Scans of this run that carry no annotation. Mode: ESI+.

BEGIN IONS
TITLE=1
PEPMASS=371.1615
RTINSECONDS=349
371.1604 100
347.2213 9
124.0478 9
259.1932 8
109.1069 7
111.1144 7
369.2086 6
168.0094 6
162.8069 6
211.0772 6
328.1730 6
328.8848 6
168.0999 5
341.0938 5
335.2622 5
336.3293 5
351.2542 5
307.2046 5
345.2024 4
269.9408 4
END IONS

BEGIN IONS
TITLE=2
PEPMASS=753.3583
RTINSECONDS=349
753.3678 100
693.3435 24
695.3141 18
513.2874 15
635.3090 14
694.3514 13
253.1961 11
453.2564 10
169.1027 10
633.3200 9
679.4249 9
122.1051 9
313.2251 9
434.2695 8
332.2253 8
335.2011 7
456.2411 7
570.8669 7
697.3242 7
243.1235 7
89.0616 7
123.1134 7
645.3264 7
175.1337 6
485.2985 6
515.2703 6
570.2990 6
382.7405 6
401.1415 6
135.1105 6
145.1029 6
146.1009 6
374.2118 6
674.3283 6
95.0845 6
136.1268 6
END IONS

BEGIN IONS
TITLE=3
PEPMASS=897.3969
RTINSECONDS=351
897.4009 100
597.3162 21
837.3990 18
777.3643 14
477.2626 14
838.4095 13
894.4287 13
895.4440 13
537.2792 13
372.1682 12
129.0699 11
396.2578 11
658.3130 10
880.4762 10
397.0085 9
124.0895 9
732.3226 9
782.3686 9
869.2157 9
717.3589 9
173.1299 8
573.0887 8
157.0997 8
481.3510 8
531.2548 8
535.4639 8
838.3662 8
117.0725 7
182.1041 7
388.1670 7
534.3472 7
678.8563 7
782.4180 7
521.3130 7
816.5214 7
143.0842 7
END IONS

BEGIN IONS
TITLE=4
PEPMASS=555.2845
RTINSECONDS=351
555.2776 100
177.1304 31
259.2089 16
495.2692 14
496.2503 14
325.6561 14
273.1195 13
294.8470 11
232.1295 11
231.8855 10
91.0687 9
113.0608 9
120.0887 8
545.7571 8
455.1343 8
553.3288 8
363.1548 8
207.1180 7
299.1783 7
321.0556 7
177.1614 7
343.1638 7
152.0684 7
319.1547 7
232.0817 6
282.2469 6
101.0542 6
475.1992 6
279.9491 6
429.1135 6
493.0063 6
553.2654 6
189.0289 5
287.1244 5
436.2266 5
469.2524 5
END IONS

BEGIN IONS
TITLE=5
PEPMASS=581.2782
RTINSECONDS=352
578.4005 100
463.2497 90
521.2742 87
401.2335 69
201.1641 66
280.1592 61
551.3735 58
461.2137 54
161.0945 51
115.0742 48
133.0875 48
462.2452 45
157.1284 42
526.2781 42
175.0907 40
413.9424 40
161.1269 39
287.0182 39
511.0352 39
575.3625 39
147.0949 37
277.1956 36
299.1356 36
341.2142 36
111.1183 34
238.2213 34
258.9927 34
417.2062 34
547.3139 34
565.1572 34
572.8359 34
558.0087 33
577.4017 33
100.1192 31
475.3583 31
532.8586 31
END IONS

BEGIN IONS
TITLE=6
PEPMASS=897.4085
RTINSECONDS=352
897.4182 100
837.3919 23
895.4209 18
539.2951 15
890.1572 13
717.3467 12
891.5890 12
456.2844 11
668.2994 11
856.0099 11
416.0129 10
396.1624 10
576.7971 10
207.1001 9
270.1848 9
320.2279 9
517.2697 9
657.4145 9
552.3849 8
129.0699 8
177.1261 8
277.2018 8
387.1381 8
658.2889 8
782.3928 8
372.1719 7
477.2129 7
477.2601 7
623.9634 7
308.2499 7
394.2123 7
805.4379 7
273.2524 7
458.7907 7
585.0852 7
719.3403 7
END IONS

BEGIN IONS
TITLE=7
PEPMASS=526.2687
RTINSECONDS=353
465.2480 100
526.2728 86
405.2245 54
203.1816 31
147.1155 25
523.2925 22
119.0842 17
345.2064 16
524.2953 16
466.2553 16
95.0886 16
263.2044 14
89.0600 10
403.2468 10
524.2632 10
286.1931 9
463.1759 8
467.2499 7
524.3498 7
204.1805 7
463.2526 7
484.0425 6
128.0608 6
285.1944 6
464.2727 6
404.2565 6
488.8466 6
107.0842 5
144.1062 5
221.1936 5
345.1629 5
347.1967 5
406.2209 5
180.1328 5
357.2628 5
187.1111 5
END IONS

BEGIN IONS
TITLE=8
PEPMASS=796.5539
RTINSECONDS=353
796.5484 100
89.0610 11
735.3348 6
371.1641 6
794.5611 6
737.3354 6
379.1008 5
786.4330 5
173.1323 5
422.3353 5
632.7114 5
677.3751 5
87.0409 4
409.2133 4
492.2401 4
793.2512 4
793.3836 4
257.0837 4
753.0009 4
779.9240 4
372.1684 4
635.2302 4
218.0398 4
359.2905 4
513.2844 4
385.1787 4
429.1695 4
793.1667 4
256.1073 3
411.1035 3
449.1817 3
736.3680 3
753.3251 3
776.6507 3
792.3995 3
793.5690 3
END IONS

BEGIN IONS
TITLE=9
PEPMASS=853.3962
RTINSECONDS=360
793.3511 100
439.2273 91
180.1002 61
109.1041 57
223.1556 54
141.0895 51
703.4196 51
789.9061 50
385.1767 49
261.1199 47
425.2430 46
81.0682 44
328.0250 44
173.1355 43
469.2941 43
668.3874 43
670.8242 43
151.1463 41
380.2394 41
673.3170 41
806.5175 40
405.2752 39
467.3026 39
499.6513 39
798.0094 39
117.0702 37
254.2005 37
493.4117 37
793.4187 37
837.4460 37
177.1117 36
230.2451 36
133.0800 34
169.1033 34
209.1290 34
352.2279 34
END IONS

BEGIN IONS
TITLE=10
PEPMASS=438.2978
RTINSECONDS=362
177.1643 100
438.3014 71
266.2820 52
379.2114 47
121.0997 35
135.1142 32
399.1933 23
273.2499 19
105.0728 19
317.2041 19
87.0453 16
413.1290 16
173.1577 16
178.1660 16
284.3026 16
93.0685 14
109.1029 13
251.1415 13
365.2628 13
377.2278 13
101.0682 13
408.2140 13
177.1084 12
237.1889 12
341.1655 12
420.2792 11
421.2793 11
167.0657 11
179.0703 10
227.1973 10
380.2162 10
436.7646 10
197.0954 10
259.1248 10
364.2539 10
133.0821 10
END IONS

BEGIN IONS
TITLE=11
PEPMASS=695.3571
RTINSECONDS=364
695.3658 100
177.1111 22
637.3207 22
693.4770 22
635.3320 21
385.1805 20
517.2754 18
553.5401 17
576.3441 17
171.1150 16
147.1149 15
145.1014 15
575.3158 15
516.3217 15
496.2923 14
575.2920 14
159.1172 13
515.2929 13
539.2615 12
318.8629 11
611.3242 11
160.1209 10
316.0865 10
693.0402 10
169.0236 10
435.2668 10
518.2841 10
552.5273 10
97.0975 10
109.1025 10
133.0819 10
163.0744 10
202.1627 10
255.1637 10
375.2539 10
246.9178 9
END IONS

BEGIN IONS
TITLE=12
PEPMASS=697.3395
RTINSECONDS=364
697.3466 100
695.3676 70
577.3027 31
637.3193 30
517.2817 15
165.0907 14
575.3160 12
601.3566 12
101.0577 11
457.2234 11
397.2452 10
445.2492 10
199.1504 9
459.2629 9
635.3503 9
229.1685 9
117.0746 9
501.2814 9
273.1409 8
457.2693 8
261.1306 8
687.4462 8
107.0896 8
107.0610 8
210.1177 8
578.3258 8
133.0836 7
515.3116 7
695.0296 7
552.5306 7
617.3313 7
693.7411 7
175.1442 7
395.2567 7
147.1151 7
81.0663 6
END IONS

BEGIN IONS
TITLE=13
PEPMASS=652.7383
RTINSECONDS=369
133.0851 100
89.0584 89
650.7489 82
651.0800 68
177.1103 63
652.7322 63
451.2231 36
221.1416 34
247.2050 32
291.2274 32
649.4282 31
645.4056 27
121.0621 23
87.0418 22
539.3002 21
199.1223 19
227.1362 18
407.1965 17
358.9052 16
254.1437 16
147.0796 16
127.1497 15
166.0904 15
163.1150 15
507.2779 15
649.0992 15
175.0981 14
638.3926 14
85.0988 13
540.8315 12
649.2267 12
END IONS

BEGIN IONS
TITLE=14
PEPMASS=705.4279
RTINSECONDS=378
705.4229 100
702.9482 68
703.4473 43
89.0595 20
133.0846 15
291.2307 11
247.2030 7
227.2000 7
144.0765 7
694.9330 7
177.1112 7
85.0993 5
495.2574 5
221.1404 5
363.1862 5
335.2560 4
147.0791 4
694.4306 4
199.1256 4
451.2341 4
265.1658 4
102.0674 3
243.1483 3
209.1161 3
702.4977 3
309.1903 3
149.0953 3
232.1295 3
87.0422 3
407.2001 3
219.1166 3
292.2285 3
408.2015 2
134.0873 2
131.0687 2
124.0798 2
END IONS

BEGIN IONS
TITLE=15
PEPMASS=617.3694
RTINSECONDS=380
617.3720 100
540.0050 50
614.8945 41
393.9694 36
615.3905 35
245.9366 27
133.0857 27
477.9883 25
89.0587 23
289.9438 22
287.9458 18
475.9922 17
177.1122 17
413.9743 16
331.9532 15
311.9456 15
558.0196 14
269.9358 14
267.9419 13
247.9311 13
351.9604 13
329.9601 12
246.9193 12
288.9301 12
221.1392 11
606.3773 11
274.9316 11
243.9415 10
265.9460 10
455.9886 10
290.9260 10
228.9102 9
227.9261 9
204.9729 9
244.9270 9
291.2299 9
END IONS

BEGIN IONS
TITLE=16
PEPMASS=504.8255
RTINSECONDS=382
89.0591 100
496.3137 89
133.0869 77
85.0994 72
177.1110 68
333.2172 54
495.2535 53
311.2028 51
247.2037 49
433.7445 49
503.2830 49
502.3419 47
165.0889 45
243.1567 44
102.0648 44
433.2496 39
497.3097 39
209.1167 35
221.1382 35
227.2012 34
377.2566 33
199.0929 32
276.1552 30
447.2662 29
155.0989 28
106.0472 27
471.8123 27
399.7558 26
431.2849 26
189.1134 25
END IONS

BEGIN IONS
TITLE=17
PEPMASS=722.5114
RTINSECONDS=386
722.5024 100
133.0846 37
719.4781 26
665.3413 24
485.2834 23
89.0591 20
221.1410 17
719.3978 16
706.5150 15
291.2271 15
605.3265 15
175.1522 15
247.2070 14
663.3666 14
545.3027 13
666.3515 12
425.2604 12
705.4745 11
720.4926 10
165.0898 9
121.0593 9
122.1020 9
375.2065 9
287.1479 9
144.0762 8
720.1053 8
276.1664 7
707.4943 7
720.2493 7
653.3746 7
483.7767 7
584.3770 7
131.0692 7
283.2415 7
284.2452 7
644.3754 7
END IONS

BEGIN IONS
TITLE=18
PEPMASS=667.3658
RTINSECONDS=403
667.3629 100
607.3474 28
665.3784 22
547.3238 15
487.2999 10
605.3730 10
325.2718 10
548.3248 9
485.3355 9
664.4713 7
133.0850 7
303.1268 7
170.9942 6
327.1919 6
341.2632 6
309.2852 5
336.8765 5
608.3428 5
285.2550 4
367.2615 4
320.1766 4
603.8207 4
663.4661 4
298.1744 4
428.2897 4
435.2533 4
664.3814 4
113.0986 4
125.0589 4
427.2811 4
545.3392 4
545.3943 4
660.3876 4
558.5046 3
87.0427 3
121.1093 3
END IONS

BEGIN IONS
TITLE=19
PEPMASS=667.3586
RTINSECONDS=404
665.3857 100
607.3503 93
547.3212 52
664.4646 28
427.2839 28
488.3042 28
608.3507 27
663.4854 19
545.3467 17
487.3218 16
665.7113 16
589.3654 15
610.3575 15
418.2897 15
468.9491 15
336.9748 14
356.2115 14
561.6516 13
605.3636 13
311.2657 13
291.2280 12
548.3366 11
95.0872 11
523.4854 11
304.1888 11
524.4699 11
665.4665 11
539.2748 10
656.0596 10
119.0867 10
428.2961 10
659.9787 10
309.2789 10
518.9272 9
664.4083 9
607.2492 9
END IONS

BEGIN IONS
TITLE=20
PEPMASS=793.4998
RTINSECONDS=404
793.4905 100
89.0594 20
729.4200 19
747.4832 16
145.0988 15
143.0791 13
790.5082 12
535.3129 12
139.1084 11
677.3822 11
247.1976 10
261.2300 10
429.2892 10
509.2938 10
85.0992 10
87.0442 10
166.0853 10
189.1683 10
585.3851 10
652.4143 10
177.1675 9
347.1753 9
672.9462 9
791.3959 9
791.4395 9
165.0914 9
557.3236 9
161.1331 9
317.2376 9
463.2593 9
669.4077 9
227.1837 8
353.2706 8
202.1695 8
242.2883 8
611.3395 8
END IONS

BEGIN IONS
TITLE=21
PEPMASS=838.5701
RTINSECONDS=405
133.0867 100
660.3700 53
779.4127 47
836.6165 45
835.4611 44
187.1465 41
201.1615 40
599.3425 40
659.3740 35
836.4634 34
161.1159 31
631.4166 29
835.6374 28
119.0892 27
717.4280 26
600.3925 25
719.4118 25
780.4537 25
93.0726 24
131.0876 24
301.2069 24
717.4034 24
753.3970 23
777.4305 23
165.0826 22
583.2727 22
247.2137 21
397.3154 21
539.3408 21
719.2991 21
811.6132 21
825.5272 21
265.1235 20
169.1178 19
279.2069 19
287.0418 19
END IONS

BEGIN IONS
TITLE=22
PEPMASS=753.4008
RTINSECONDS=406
753.4051 100
751.5251 30
751.4316 25
693.3849 23
453.2983 14
694.3912 11
513.3185 10
691.4123 9
750.4896 9
573.3464 8
633.3533 8
571.3536 7
317.7015 7
633.3914 6
691.3729 6
393.2818 5
89.0570 5
185.1301 5
199.0906 5
662.4425 5
133.0846 4
177.1058 4
536.8607 4
328.2567 4
751.3020 4
659.4763 4
161.1192 4
361.7299 4
662.3650 4
750.0988 4
276.1565 3
454.2915 3
514.3211 3
574.3336 3
121.1020 3
87.0412 3
END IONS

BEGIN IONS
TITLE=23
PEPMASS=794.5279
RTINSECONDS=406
794.5170 100
790.5996 70
256.1234 39
777.5263 31
133.0840 29
177.1086 28
158.0683 27
747.4896 27
191.1003 25
247.2041 23
790.5438 20
791.5848 20
791.9758 19
291.2272 19
441.2734 19
205.1014 18
375.0612 18
741.3411 17
210.1181 16
323.2639 16
335.2575 16
622.4091 16
730.4987 15
756.7633 15
400.3066 14
255.1515 14
289.2292 14
553.3168 14
693.5083 14
792.4866 14
285.0394 13
489.2178 13
753.4287 13
183.1156 12
211.1331 12
525.2946 12
END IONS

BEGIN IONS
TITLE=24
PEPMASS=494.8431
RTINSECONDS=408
486.3295 100
375.2485 97
493.3119 90
133.0849 88
435.2738 84
89.0578 79
486.8308 61
177.1097 51
163.1465 41
433.2989 37
254.1408 31
476.3052 29
271.2652 27
144.0771 26
494.8460 26
95.0834 25
223.1341 25
210.1152 24
419.2298 24
232.1251 24
376.2501 24
97.1009 23
227.2365 23
234.2283 21
188.1020 21
384.0477 21
172.2166 20
149.1348 19
374.2547 19
320.1771 18
352.4159 18
289.1605 18
131.0609 17
247.2005 17
393.7353 17
END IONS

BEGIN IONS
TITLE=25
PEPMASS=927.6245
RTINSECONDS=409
927.6197 100
925.4970 34
924.4976 15
865.4679 13
923.6724 11
923.5026 8
805.4363 7
685.3998 5
683.4040 5
185.1323 5
864.4502 4
806.4414 4
133.0874 4
177.1092 4
747.4395 4
924.6708 4
740.4965 4
895.5820 3
241.2019 3
746.4003 3
871.5297 3
225.1616 3
185.1138 3
175.1487 3
625.3900 3
315.3004 3
725.4732 3
745.4218 3
765.4576 3
925.9466 3
241.7963 3
199.1257 3
375.1959 3
259.1240 3
287.1427 3
740.1746 3
END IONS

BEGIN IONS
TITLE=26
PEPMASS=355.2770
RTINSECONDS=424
355.2798 100
331.3044 22
332.3070 7
149.1021 5
119.0885 3
105.0592 3
353.1621 3
333.3244 3
99.0648 3
209.0971 3
223.0992 3
285.0011 3
85.0981 2
129.0702 2
155.1249 2
325.3044 2
114.0844 2
353.6531 2
121.0675 2
95.0153 2
131.0866 2
329.2857 2
349.3193 2
127.0923 2
132.0876 2
284.2439 2
91.0374 2
227.1785 2
350.9841 1
352.3211 1
167.1829 1
END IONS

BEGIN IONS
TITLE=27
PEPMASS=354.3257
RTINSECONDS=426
331.3026 100
338.3400 56
230.1334 29
349.3086 19
332.2937 16
75.0253 15
125.0927 15
148.0825 13
202.1660 13
131.0887 12
195.1405 12
294.1396 11
113.0782 10
121.0644 9
135.1104 9
333.2987 9
98.9078 9
117.0746 9
200.0259 9
338.8173 9
184.0710 8
212.0720 8
83.0841 8
186.9105 8
200.8548 8
313.1642 8
89.0394 8
256.2203 8
327.8576 7
END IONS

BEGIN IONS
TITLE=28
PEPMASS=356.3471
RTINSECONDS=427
338.3417 100
313.2933 72
332.2977 56
117.0724 53
331.2996 50
354.3120 50
129.1155 30
77.0062 27
112.0818 25
339.3596 24
314.2924 23
151.1353 22
349.2986 22
85.0910 20
99.0622 20
354.2005 20
83.0859 18
331.9094 18
177.1644 18
217.1913 18
316.3010 18
337.2135 18
135.1140 17
111.0630 16
111.1135 16
195.1382 16
231.1768 16
254.2494 16
321.3039 16
339.1946 16
231.1099 15
275.0570 15
338.8279 14
340.3387 14
93.0369 13
END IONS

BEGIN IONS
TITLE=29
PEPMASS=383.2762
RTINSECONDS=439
383.2764 100
123.1173 13
87.0439 11
191.1705 8
381.2461 6
175.1485 6
321.1940 6
289.2818 5
337.2083 5
363.3066 5
321.1776 4
149.1373 4
289.9012 4
END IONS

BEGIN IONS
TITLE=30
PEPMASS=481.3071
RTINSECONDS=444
481.3076 100
283.2630 44
89.0598 21
133.0834 14
479.3332 12
177.1121 12
283.1732 9
479.3977 9
284.2580 5
443.3458 4
276.1759 4
282.2804 4
91.0722 3
189.0854 3
391.3587 3
197.2186 3
251.0921 3
384.3281 3
163.1490 3
280.1194 3
281.0534 3
285.2820 3
97.0950 3
243.1928 2
284.1655 2
470.3145 2
377.2217 2
437.3432 2
459.2921 2
85.0995 2
239.1430 2
332.1689 2
241.2560 2
END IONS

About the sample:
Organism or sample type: Homo sapiens
Mass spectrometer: maXis
Study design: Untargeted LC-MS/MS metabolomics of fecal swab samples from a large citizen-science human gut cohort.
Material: feces
Extract: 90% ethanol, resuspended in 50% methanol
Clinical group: unhealthy (not otherwise specified)
Project: AmericanGut3K dataset
Accession: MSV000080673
